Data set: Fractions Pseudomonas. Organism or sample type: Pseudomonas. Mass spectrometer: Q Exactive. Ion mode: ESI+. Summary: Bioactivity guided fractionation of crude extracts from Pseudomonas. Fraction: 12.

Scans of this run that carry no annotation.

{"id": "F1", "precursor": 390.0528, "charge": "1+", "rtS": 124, "mz": [263.043,280.004,289.058,303.040,321.027,349.025,367.036], "int": [4,4,8,8,10,55,100]}

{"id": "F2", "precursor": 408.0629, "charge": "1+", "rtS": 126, "mz": [289.058,321.027,349.025,367.036], "int": [2,10,52,100]}

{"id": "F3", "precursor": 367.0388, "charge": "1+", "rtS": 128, "mz": [261.027,263.044,277.060,277.988,279.038,280.006,281.034,282.020,289.058,303.022,316.047,321.011,321.043,323.047,331.016,339.021,347.009,349.025,365.021,367.037], "int": [6,3,2,18,15,3,2,2,7,12,2,12,8,2,2,7,5,61,72,100]}

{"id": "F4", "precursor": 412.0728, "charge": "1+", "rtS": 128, "mz": [277.988,279.038,303.020,321.007,339.022,347.012,348.986,349.026,365.021,367.021], "int": [6,12,6,12,11,3,2,34,100,65]}

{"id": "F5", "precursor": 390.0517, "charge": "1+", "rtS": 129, "mz": [263.043,277.058,279.038,280.003,282.020,289.058,303.041,306.007,316.045,321.027,323.047,349.026,367.036], "int": [4,2,3,3,2,7,7,2,2,12,2,64,100]}

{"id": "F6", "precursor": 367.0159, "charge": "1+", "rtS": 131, "mz": [260.982,261.027,262.030,277.988,278.991,279.036,280.040,280.987,281.033,282.036,293.007,303.019,304.022,320.018,321.008,322.011,339.022,340.024,348.012,350.030], "int": [3,5,19,21,78,19,68,3,4,10,7,4,63,9,7,100,3,47,34,3]}

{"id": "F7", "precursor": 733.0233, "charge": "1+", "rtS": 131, "mz": [261.028,277.988,279.037,303.019,321.011,339.022,347.012,365.020,367.016,713.017], "int": [5,10,12,12,7,7,6,100,48,14]}

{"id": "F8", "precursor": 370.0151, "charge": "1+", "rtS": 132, "mz": [279.984,280.040,280.988,282.036,306.018,324.006,342.019,350.009,368.020,370.016], "int": [7,9,18,7,11,23,11,10,100,18]}

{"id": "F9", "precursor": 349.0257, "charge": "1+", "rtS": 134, "mz": [75.972,94.065,100.126,236.032,263.042,277.058,279.037,280.003,289.058,303.038,306.006,321.027,328.165,331.013,349.025], "int": [5,5,5,6,9,9,7,21,22,10,6,49,5,10,100]}

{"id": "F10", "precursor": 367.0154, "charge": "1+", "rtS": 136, "mz": [261.027,277.988,279.037,281.033,292.003,303.019,319.015,321.008,339.021,347.010,349.026,365.020,367.013], "int": [6,20,18,3,2,14,2,21,10,7,4,100,17]}

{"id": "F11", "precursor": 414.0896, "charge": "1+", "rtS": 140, "mz": [321.027,349.025,367.036,369.032], "int": [3,49,100,24]}

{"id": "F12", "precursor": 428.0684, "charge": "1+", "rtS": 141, "mz": [303.037,321.027,349.025,367.036,369.032], "int": [3,4,46,100,21]}

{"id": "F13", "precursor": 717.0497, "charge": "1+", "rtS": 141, "mz": [146.095,212.767,214.166,263.041,289.058,349.025,367.036,484.098,625.714,717.051], "int": [3,3,4,4,6,67,100,4,5,14]}

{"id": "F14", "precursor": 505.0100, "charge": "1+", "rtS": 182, "mz": [78.061,104.947,136.000,228.009,367.033,391.014,400.463,409.025,437.021,453.485,459.001,505.008], "int": [3,3,3,7,4,52,4,14,43,4,100,19]}

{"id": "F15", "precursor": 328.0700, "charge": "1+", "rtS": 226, "mz": [100.021,128.052,129.056,130.049,131.052,146.027,147.029,148.022,149.027,172.042,173.046,174.037,175.042,178.030,179.035,190.032,191.035,192.028,193.030,250.155,279.193,328.067], "int": [3,27,20,26,14,14,5,13,4,26,23,20,21,3,3,5,27,11,25,4,5,100]}

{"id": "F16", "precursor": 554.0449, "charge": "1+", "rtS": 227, "mz": [117.901,132.065,146.026,337.214,349.024,367.031,377.296,391.014,391.060,409.026,437.020,450.051,554.044], "int": [2,4,11,2,3,2,2,37,2,18,17,8,100]}

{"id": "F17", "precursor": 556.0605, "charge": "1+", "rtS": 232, "mz": [84.081,100.022,146.027,208.042,292.003,321.026,349.025,367.036,369.048,391.016,393.030,409.028,409.180,411.041,421.024,423.042,437.003,439.036,452.068,455.013,538.051,556.060], "int": [1,2,15,2,2,2,11,2,1,1,25,1,1,5,9,1,1,24,7,2,2,100]}

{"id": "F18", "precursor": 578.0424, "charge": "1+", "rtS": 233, "mz": [107.936,168.009,216.024,251.170,255.162,393.033,418.204,449.020,451.033,578.042], "int": [3,45,3,4,3,25,4,7,21,100]}

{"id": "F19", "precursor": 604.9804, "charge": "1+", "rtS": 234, "mz": [168.009,442.959,459.960,604.980], "int": [100,4,39,31]}

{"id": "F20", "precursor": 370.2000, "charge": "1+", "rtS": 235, "mz": [88.022,88.039,110.071,111.079,134.027,165.101,166.134,167.142,180.149,183.047,184.169,197.062,199.026,224.140,234.186,236.212,267.098,267.141,352.285,353.230], "int": [10,11,2,2,100,3,3,8,63,64,4,3,3,3,2,4,2,52,14,8]}

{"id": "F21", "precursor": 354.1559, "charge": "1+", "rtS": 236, "mz": [94.883,97.993,129.070,131.086,143.085,145.101,176.902,209.132,218.048,227.143,235.009,245.153,277.127,293.210], "int": [2,2,2,4,100,4,2,30,45,40,5,61,3,3]}

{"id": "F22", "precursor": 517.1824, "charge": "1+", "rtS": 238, "mz": [104.131,136.973,175.075,207.076,209.129,242.181,244.086,245.154,246.161,262.180,272.060,275.083,277.074,309.035,364.191,429.988,456.982,457.978,479.084,480.977,498.975,517.181], "int": [3,3,5,5,5,4,4,24,6,5,5,4,5,7,4,5,4,12,4,25,8,100]}

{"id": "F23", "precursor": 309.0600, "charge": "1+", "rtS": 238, "mz": [242.061,251.013,277.029], "int": [2,32,100]}

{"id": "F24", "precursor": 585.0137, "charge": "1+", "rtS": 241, "mz": [100.021,101.029,102.037,146.027,208.042,277.064,294.941,302.946,320.958,325.137,377.979,421.984,483.964,585.014], "int": [3,2,6,100,3,2,5,8,4,3,2,16,2,23]}

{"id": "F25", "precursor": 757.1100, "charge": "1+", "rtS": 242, "mz": [228.009,309.962,456.978,478.979,496.971,534.082], "int": [16,24,5,5,100,20]}

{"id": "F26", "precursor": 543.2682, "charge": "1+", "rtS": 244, "mz": [93.879,100.021,183.047,228.010,249.157,265.119,267.141,283.130,456.977,496.973], "int": [3,7,16,4,3,37,6,100,6,21]}

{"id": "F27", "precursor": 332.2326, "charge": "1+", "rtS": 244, "mz": [286.227,314.222,332.233], "int": [66,100,26]}

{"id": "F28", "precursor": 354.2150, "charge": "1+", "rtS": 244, "mz": [137.006,183.079,218.048,235.009,295.929,307.290,320.058,354.215], "int": [1,1,21,4,1,1,1,100]}

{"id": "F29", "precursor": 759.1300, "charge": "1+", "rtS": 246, "mz": [181.100,183.116,228.009,283.140,309.962,456.979,478.979,496.971,536.096], "int": [6,2,24,2,24,8,7,100,15]}

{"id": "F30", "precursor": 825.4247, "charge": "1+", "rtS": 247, "mz": [283.099,301.110,319.121,324.127,527.246,545.258], "int": [12,100,23,3,34,5]}

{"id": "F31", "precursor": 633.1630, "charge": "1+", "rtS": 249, "mz": [389.019,525.778,615.153,633.163], "int": [100,5,85,38]}

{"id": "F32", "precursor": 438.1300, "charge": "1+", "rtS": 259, "mz": [188.128,274.006,275.013,292.040,293.023,406.108,438.134], "int": [6,2,100,15,2,73,87]}

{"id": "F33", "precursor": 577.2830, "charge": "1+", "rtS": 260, "mz": [94.983,154.994,206.026,208.024,257.116,272.177,281.115,299.124,301.139,319.151,440.187,441.190,442.191,504.254,577.276], "int": [2,1,3,2,2,7,2,18,7,31,14,3,24,2,100]}

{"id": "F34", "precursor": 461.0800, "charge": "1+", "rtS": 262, "mz": [114.001,137.005,186.221,187.225,192.047,208.043,222.023,222.058,323.053,383.051,429.057], "int": [5,38,9,7,6,100,4,39,2,4,38]}

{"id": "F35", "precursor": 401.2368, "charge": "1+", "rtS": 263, "mz": [85.101,97.065,113.096,114.099,138.038,151.112,166.131,167.107,168.110,182.126,246.193,263.200,264.204,265.206,266.209,401.237], "int": [3,2,3,2,6,2,3,6,6,3,4,27,100,11,16,2]}

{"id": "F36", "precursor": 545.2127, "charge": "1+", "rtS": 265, "mz": [120.044,137.005,190.032,201.091,257.154,258.161,274.181,291.141,376.190,410.178], "int": [4,4,23,8,2,12,5,4,3,100]}

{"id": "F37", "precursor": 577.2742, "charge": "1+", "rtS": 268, "mz": [98.909,100.878,152.158,186.222,198.900,205.885,299.125,301.141,317.135,451.320,495.122,577.276], "int": [2,2,2,3,2,2,9,12,20,2,2,100]}

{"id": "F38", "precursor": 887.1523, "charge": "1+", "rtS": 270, "mz": [230.025,248.034,317.039,455.070,481.944,611.095], "int": [12,11,8,100,2,2]}

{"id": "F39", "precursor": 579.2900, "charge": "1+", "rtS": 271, "mz": [169.103,224.751,257.115,283.135,301.140,319.152,497.165,579.292], "int": [2,3,5,3,19,11,3,100]}

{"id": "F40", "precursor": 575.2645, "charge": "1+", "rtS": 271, "mz": [181.101,217.043,255.099,299.124,310.090,317.135,328.098,422.176,440.187,503.663,513.219,575.262], "int": [5,8,4,29,15,15,13,14,20,4,5,100]}

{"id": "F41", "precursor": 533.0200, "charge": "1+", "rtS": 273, "mz": [100.116,187.087,190.032,194.238,208.897,251.041,253.037,280.950,295.030,297.028,298.963,336.011,338.009,370.933,397.981,398.178,398.991,399.998,414.014,431.969,475.277,484.675], "int": [5,4,24,5,5,52,36,9,100,57,7,16,33,5,23,10,10,10,10,30,5,6]}

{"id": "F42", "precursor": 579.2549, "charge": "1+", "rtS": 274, "mz": [121.028,138.055,177.091,190.031,261.184,273.184,290.211,307.172,410.231,424.193,425.194,444.220,462.142,463.144,480.149,481.155], "int": [31,100,4,4,15,9,29,16,5,10,6,13,4,4,3,3]}

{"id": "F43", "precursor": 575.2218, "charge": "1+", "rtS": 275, "mz": [81.034,134.069,179.840,203.069,204.011,217.043,320.027,330.151,332.168,412.194,440.188,573.715], "int": [3,2,2,2,2,9,2,12,3,34,100,3]}

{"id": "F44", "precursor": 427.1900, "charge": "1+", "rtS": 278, "mz": [120.044,121.047,139.001,140.005,190.032,191.035,192.027,193.031,201.091,202.094,203.097,204.099,272.176,273.180,274.181,275.184,288.194,289.199,307.155,308.157,391.209,427.195], "int": [7,4,6,2,3,5,19,13,10,9,3,3,7,12,2,2,2,5,2,4,4,100]}

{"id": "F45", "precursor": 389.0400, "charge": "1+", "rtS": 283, "mz": [95.049,197.252,250.007,259.127,274.005,276.023,287.014,301.027,302.037,310.970,311.008,313.028,315.045,319.040,325.028,327.045,329.024,338.967,344.048,345.055,356.976,389.045], "int": [3,2,18,7,4,14,11,18,3,15,3,2,10,6,3,10,4,13,2,15,8,100]}

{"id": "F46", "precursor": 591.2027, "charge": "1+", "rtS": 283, "mz": [120.045,137.005,190.032,191.066,201.090,272.176,288.195,305.157,317.170,319.124,349.026,367.035,390.208,424.194], "int": [5,2,16,23,9,12,5,4,12,15,6,10,2,100]}

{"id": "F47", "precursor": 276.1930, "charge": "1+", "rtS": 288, "mz": [109.101,120.089,142.073,143.085,152.024,159.081,174.100,178.032,179.040,200.114,203.085,226.130,230.096,245.153,248.106,258.194,276.193], "int": [1,1,1,6,1,1,2,4,4,2,4,1,17,1,4,1,100]}

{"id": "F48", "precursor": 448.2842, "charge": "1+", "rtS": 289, "mz": [137.006,178.032,206.027,207.031,208.023,208.043,209.026,209.046,210.038,211.041,222.058,223.062,224.053,225.057,248.037,280.187,285.241,377.241,387.189,405.201,430.081,448.279], "int": [5,6,7,4,4,6,4,7,5,5,7,9,6,7,4,8,6,26,5,18,7,100]}

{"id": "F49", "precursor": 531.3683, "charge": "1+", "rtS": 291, "mz": [166.053,227.117,273.105,277.177,287.138], "int": [2,2,3,100,12]}

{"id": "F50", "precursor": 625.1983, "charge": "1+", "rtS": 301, "mz": [94.065,113.071,190.033,246.002,247.998,269.071,299.125,301.141,303.059,347.049,349.045,625.197], "int": [2,2,3,28,6,6,3,11,7,100,10,49]}

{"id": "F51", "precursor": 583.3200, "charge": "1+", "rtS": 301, "mz": [106.099,143.086,146.027,181.101,283.132,301.141,305.172,319.150,397.167,398.165,431.983,436.886,583.323], "int": [2,3,4,3,2,16,8,10,4,13,2,2,100]}

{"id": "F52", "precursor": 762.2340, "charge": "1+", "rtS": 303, "mz": [137.005,190.032,191.040,251.740,268.080,306.058,307.066,324.067,350.070,378.063,469.102,487.114,497.098,515.109,609.183,627.105,627.196], "int": [4,36,5,4,4,6,20,7,4,5,13,18,99,86,14,4,100]}

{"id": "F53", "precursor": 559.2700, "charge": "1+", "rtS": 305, "mz": [120.044,137.005,161.096,190.032,201.089,272.177,281.116,288.196,299.124,301.139,305.156,424.193,495.213,527.237,559.265], "int": [2,5,4,23,8,13,5,4,9,12,4,100,2,2,49]}

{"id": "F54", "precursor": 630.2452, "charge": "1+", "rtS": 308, "mz": [120.044,137.005,173.071,190.032,201.091,207.059,271.168,272.177,288.196,305.157,424.194], "int": [6,2,6,21,6,7,2,12,3,3,100]}

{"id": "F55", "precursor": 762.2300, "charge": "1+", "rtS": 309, "mz": [137.005,190.032,191.040,268.080,279.070,296.072,306.056,307.065,324.068,350.066,362.086,378.063,454.079,459.121,469.106,485.062,487.114,497.098,514.103,515.109,609.185,627.198], "int": [4,41,18,4,5,5,5,24,16,4,3,10,3,5,22,5,23,100,13,96,13,90]}

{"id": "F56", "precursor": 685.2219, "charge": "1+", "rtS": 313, "mz": [143.085,145.101,190.032,209.132,215.032,216.028,227.142,245.153,422.064,423.064], "int": [51,2,3,11,2,48,12,13,3,100]}

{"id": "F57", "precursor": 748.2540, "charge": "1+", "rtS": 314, "mz": [120.044,137.005,146.027,173.071,190.032,201.091,207.059,272.177,288.195,291.080,305.156,325.067,424.194], "int": [2,5,4,15,21,8,2,10,4,14,2,61,100]}

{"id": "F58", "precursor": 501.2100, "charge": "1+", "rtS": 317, "mz": [216.045,236.997,248.998,250.006,255.068,263.013,276.021,305.059,311.130,312.137,313.146,319.076,347.107,348.113,359.034,367.120,402.090,423.219,465.230,501.206], "int": [1,2,2,6,2,12,3,1,2,1,1,1,12,1,2,5,3,1,16,100]}

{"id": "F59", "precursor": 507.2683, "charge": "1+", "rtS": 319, "mz": [100.021,225.102,377.174,422.101,443.057,445.065,447.113,458.080,460.085,466.098,471.236,475.108,489.258,507.271], "int": [2,3,3,3,14,5,5,41,19,4,6,100,44,92]}

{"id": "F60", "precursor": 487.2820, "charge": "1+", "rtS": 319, "mz": [76.016,91.964,101.916,192.029,250.995,252.002,260.176,295.196,312.084,401.139,442.192,487.281], "int": [2,2,2,2,12,3,2,2,4,2,3,100]}

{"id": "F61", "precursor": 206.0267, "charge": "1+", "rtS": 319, "mz": [121.028,122.032,149.023,150.027,178.032,206.027], "int": [3,4,47,100,7,84]}

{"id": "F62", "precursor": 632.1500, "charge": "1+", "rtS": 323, "mz": [304.969,390.046,424.007,425.014,632.150], "int": [46,4,100,29,9]}

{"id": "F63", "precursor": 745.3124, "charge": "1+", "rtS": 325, "mz": [114.096,115.000,128.053,146.027,160.042,172.042,276.962,324.321,373.088,373.231,510.850,540.287,727.298,745.308], "int": [5,5,19,87,22,10,6,6,43,100,6,34,9,41]}
